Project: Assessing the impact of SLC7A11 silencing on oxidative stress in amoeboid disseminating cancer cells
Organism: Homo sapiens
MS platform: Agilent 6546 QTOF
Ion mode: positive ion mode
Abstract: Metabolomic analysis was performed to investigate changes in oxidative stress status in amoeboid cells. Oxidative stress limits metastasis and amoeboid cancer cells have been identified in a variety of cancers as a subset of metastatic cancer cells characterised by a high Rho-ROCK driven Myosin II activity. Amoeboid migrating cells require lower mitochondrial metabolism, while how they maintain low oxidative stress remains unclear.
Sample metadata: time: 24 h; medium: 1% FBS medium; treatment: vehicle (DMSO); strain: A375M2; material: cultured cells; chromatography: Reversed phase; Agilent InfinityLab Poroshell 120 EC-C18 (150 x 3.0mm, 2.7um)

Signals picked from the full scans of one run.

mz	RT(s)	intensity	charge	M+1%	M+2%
586.029	404	8.0e3	-	-	-
266.110	404	7.3e3	-	-	-
744.079	404	6.1e3	-	-	-
562.001	404	5.8e3	-	-	-
150.054	404	5.6e3	-	-	-
444.029	404	5.4e3	-	-	-
225.083	404	5.0e3	-	-	-
112.111	405	7.4e3	-	-	-
102.127	405	6.5e3	-	-	-
119.034	405	5.3e3	-	-	-
254.112	406	1.9e4	-	-	-
151.047	406	7.9e3	-	-	-
426.079	406	5.2e3	-	-	-
127.058	407	3.2e4	-	-	-
130.057	407	2.9e4	-	-	-
171.112	407	2.7e4	1	12	-
215.101	407	1.6e4	-	-	-
182.044	407	1.6e4	-	-	-
492.046	407	1.2e4	-	-	-
343.959	407	1.2e4	-	-	-
249.053	407	1.1e4	-	-	-
129.101	407	1.1e4	-	-	-
371.227	407	8.7e3	-	-	-
158.153	407	6.5e3	-	-	-
439.111	407	6.1e3	-	-	-
154.049	407	5.4e3	-	-	-
252.169	407	4.9e3	-	-	-
249.083	408	1.2e4	-	-	-
313.221	408	1.1e4	-	-	-
136.038	408	1.1e4	-	-	-
266.080	408	8.3e3	-	-	-
250.102	408	8.0e3	-	-	-
705.956	408	7.8e3	-	-	-
101.070	408	7.5e3	-	-	-
244.127	408	6.4e3	-	-	-
763.158	408	6.1e3	-	-	-
374.907	408	4.8e3	-	-	-
134.059	409	3.1e4	-	-	-
170.080	409	2.6e4	-	-	-
587.201	409	2.0e4	1	35	-
